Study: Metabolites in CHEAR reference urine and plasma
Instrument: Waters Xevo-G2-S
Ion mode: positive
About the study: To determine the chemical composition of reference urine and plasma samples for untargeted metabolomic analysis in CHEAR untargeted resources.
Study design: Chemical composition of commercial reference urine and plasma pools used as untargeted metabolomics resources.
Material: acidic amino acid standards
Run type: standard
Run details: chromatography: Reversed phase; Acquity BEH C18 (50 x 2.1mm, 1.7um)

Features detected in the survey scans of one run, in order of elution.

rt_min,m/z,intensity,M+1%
7.82,92.040,5.1e2,-
7.82,437.223,5.0e2,-
7.82,171.141,4.9e2,-
7.82,273.045,4.8e2,-
7.82,111.520,4.5e2,-
7.82,354.324,3.7e2,-
7.84,149.082,1.1e3,-
7.84,430.916,1.0e3,-
7.84,392.331,8.8e2,-
7.84,230.146,6.7e2,-
7.84,337.241,5.7e2,-
7.84,392.296,5.7e2,-
7.84,179.128,4.9e2,-
7.84,259.023,4.7e2,-
7.84,436.335,3.8e2,-
7.84,118.120,3.2e2,-
7.85,171.149,1.1e3,-
7.85,174.090,1.1e3,-
7.85,124.089,1.0e3,-
7.85,388.221,6.3e2,-
7.85,174.958,6.0e2,-
7.85,486.353,5.8e2,-
7.85,338.350,5.5e2,-
7.85,100.117,5.2e2,-
7.85,221.010,4.7e2,-
7.85,360.174,4.6e2,-
7.85,147.984,4.1e2,-
7.85,139.122,3.0e2,-
7.87,663.421,1.1e3,-
7.87,365.133,7.5e2,-
7.87,413.327,7.1e2,-
7.87,274.071,5.1e2,-
7.87,286.033,3.9e2,-
7.89,685.424,8.2e2,-
7.89,585.046,5.4e2,-
7.89,473.401,5.3e2,-
7.90,523.038,8.2e2,-
7.90,173.079,8.0e2,-
7.90,490.307,7.9e2,-
7.90,520.381,7.7e2,-
